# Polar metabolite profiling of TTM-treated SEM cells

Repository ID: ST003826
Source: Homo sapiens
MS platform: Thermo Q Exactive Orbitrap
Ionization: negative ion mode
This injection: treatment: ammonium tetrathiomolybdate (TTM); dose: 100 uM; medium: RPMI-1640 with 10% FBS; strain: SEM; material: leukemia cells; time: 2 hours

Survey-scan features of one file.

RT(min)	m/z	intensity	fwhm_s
4.45	214.986	6.4e6	22
4.47	261.980	3.1e7	88
4.47	203.994	1.2e7	75
4.47	226.008	5.3e6	18
4.48	258.094	3.8e6	9
4.50	174.983	9.4e6	50
4.50	154.996	5.0e6	40
4.54	171.014	7.4e6	55
4.54	201.001	5.8e6	70
4.56	155.000	3.6e7	92
4.56	200.017	3.1e7	87
4.56	215.994	9.6e6	79
4.58	306.985	7.7e8	92
4.58	197.986	2.1e8	89
4.58	394.943	2.7e7	92
4.58	151.981	1.3e7	82
4.58	138.988	6.1e6	31
4.58	278.983	4.4e6	36
4.60	230.981	1.2e7	73
4.60	394.930	9.8e6	23
4.60	395.173	3.6e6	27
4.62	275.979	7.8e7	88
4.62	308.980	6.9e7	90
4.62	257.995	2.5e7	41
4.62	228.978	7.9e6	76
4.62	795.936	5.8e6	27
4.64	110.991	7.2e7	45
4.64	139.989	3.1e7	15
4.64	305.969	7.0e6	76
4.64	206.990	4.6e6	64
4.66	196.978	8.0e7	81
4.66	197.977	8.8e6	25
4.66	307.003	4.8e6	39
4.68	394.938	2.6e7	111
4.68	353.973	6.1e6	74
4.68	225.996	4.3e6	36
4.70	154.984	1.2e7	31
4.70	153.992	1.1e7	6
4.70	204.978	9.5e6	84
4.70	306.966	7.4e6	75
4.70	234.984	4.5e6	62
4.72	199.982	1.2e7	81
4.72	234.969	4.0e6	53
4.73	214.995	4.1e6	73
4.75	307.988	9.8e7	91
4.75	793.939	5.7e7	67
4.75	397.963	5.6e7	105
4.75	277.975	8.7e6	83
4.75	277.995	8.3e6	22
4.75	256.973	4.0e6	75
4.77	791.942	2.9e8	68
4.77	87.885	2.8e7	54
4.77	87.883	1.8e7	58
4.77	87.996	9.4e6	61
4.77	791.014	5.9e6	53
4.77	87.995	5.8e6	46
4.77	88.106	3.9e6	68
4.79	394.922	6.1e6	7
4.83	301.010	1.1e7	71
4.83	189.991	5.4e6	83
4.85	790.940	8.3e8	68
4.85	792.937	1.9e8	62
4.85	171.987	1.2e7	83
4.85	394.930	1.1e7	18
4.85	321.984	9.3e6	68
4.85	154.996	4.6e6	26
4.85	306.970	4.4e6	17
4.85	205.973	3.6e6	24
4.87	169.991	2.1e8	88
4.87	110.991	6.6e7	12
4.87	260.992	4.0e7	82
4.87	139.989	3.5e7	5
4.87	352.970	3.0e7	86
4.87	153.992	1.0e7	13
4.87	200.013	3.6e6	67
4.89	394.964	4.1e9	111
4.89	276.987	4.7e7	76
4.89	123.998	1.1e7	76
4.89	98.743	6.9e6	109
4.89	262.988	6.4e6	39
4.89	123.986	4.6e6	13
4.89	394.756	3.9e6	79
4.89	226.009	3.6e6	18
4.93	134.007	4.9e6	15
4.93	197.982	3.9e6	13
4.95	122.991	6.5e7	7
4.95	170.995	1.7e7	83
4.97	138.019	3.5e7	89
4.97	139.989	2.9e7	8
4.97	185.968	7.3e6	100
5.02	122.991	5.1e7	13
5.04	229.015	6.8e6	22
5.04	154.984	6.3e6	17
5.08	272.002	2.3e7	22
5.08	198.014	5.8e6	23
5.08	181.991	5.3e6	14
5.08	319.003	4.0e6	20
5.10	758.968	2.8e7	22
5.12	362.992	5.9e7	30
5.12	275.012	5.3e7	25
5.12	269.038	2.7e7	21
5.12	305.051	1.2e7	22
5.12	245.015	4.9e6	24
5.14	228.012	4.1e7	28
5.16	147.030	7.1e6	20
5.29	184.961	4.7e6	25
5.31	89.024	6.6e6	10
5.33	94.980	7.8e6	24
5.35	110.991	2.2e7	12
5.35	139.989	9.7e6	10
5.35	427.939	4.4e6	55
5.35	428.931	3.5e6	21
5.45	89.024	7.3e6	9
5.46	426.936	2.3e7	55
5.46	94.980	7.8e6	15
5.50	172.025	5.1e6	30
5.52	89.024	5.8e6	5
5.52	178.992	4.4e6	42
5.64	110.991	1.3e7	13
5.64	130.087	7.3e6	45
5.66	139.989	6.7e6	23
5.71	394.986	8.6e6	33
5.75	110.991	1.3e7	22
5.83	461.981	7.2e6	6
5.83	494.889	6.6e6	9
6.18	122.991	8.5e6	19
6.18	138.019	7.7e6	36
6.20	110.991	6.7e6	7
6.20	812.921	4.7e6	95
6.20	98.743	3.9e6	68
6.31	110.991	5.8e6	21
6.41	394.986	7.3e6	22
6.45	128.035	2.3e7	5
6.49	335.042	5.0e6	7
6.50	364.990	1.5e8	13
6.50	173.009	6.2e7	14
6.50	128.035	2.3e7	7
6.50	263.040	1.4e7	14
6.50	321.000	4.4e6	14
6.52	273.999	1.0e7	13
6.56	106.041	4.1e6	5
6.64	119.035	1.1e7	15
6.66	335.061	4.6e7	28
6.66	89.024	4.0e7	6
6.66	152.035	8.8e6	15
6.68	75.009	9.3e6	25
6.68	193.035	6.3e6	37
6.70	199.024	1.4e7	19
6.72	89.024	4.3e7	13
6.76	161.009	2.6e7	6
6.78	207.051	5.4e6	43
6.85	99.009	1.6e7	9
6.87	75.009	8.7e7	7
6.87	159.010	5.3e7	9
6.87	293.051	3.7e7	46
6.87	158.014	1.3e7	14
6.87	331.011	5.4e6	14
6.87	247.026	4.3e6	24
6.91	192.051	2.2e7	19
6.99	75.009	6.4e7	10
7.05	191.019	6.9e6	20
7.05	323.061	6.0e6	16
7.07	129.019	4.4e6	22
7.07	261.061	4.1e6	27
7.07	233.030	3.6e6	20
7.10	790.940	4.7e6	5
7.16	173.009	2.4e7	15
7.16	114.056	1.2e7	12
7.16	231.050	4.8e6	29
7.18	105.019	3.2e7	3
7.18	333.018	5.9e6	17
7.22	257.981	7.3e7	5
7.22	350.975	1.4e7	5
7.22	152.989	1.2e7	5
7.22	169.991	8.2e6	5
7.22	229.986	6.5e6	5
7.22	790.940	5.9e6	5
7.24	106.022	7.1e6	5
7.32	105.019	1.1e9	5
7.35	119.035	6.6e6	22
7.37	105.019	1.4e9	15
7.39	94.980	7.0e6	47
7.41	105.022	9.0e6	14
7.43	219.031	5.1e8	28
7.43	218.035	1.3e8	29
7.43	341.018	3.1e7	14
7.45	105.023	9.7e6	16
7.47	130.014	2.6e7	7
7.51	105.016	7.0e6	12
7.51	94.980	6.8e6	7
7.53	253.001	7.2e7	20
7.53	106.022	3.8e7	15
7.53	257.981	1.9e7	5
7.53	234.991	1.4e7	14
7.53	330.979	8.3e6	17
7.53	219.022	3.7e6	28
7.55	192.051	1.4e7	21
7.60	135.030	1.4e7	5
7.62	190.035	6.0e7	28
7.62	306.063	6.4e6	16
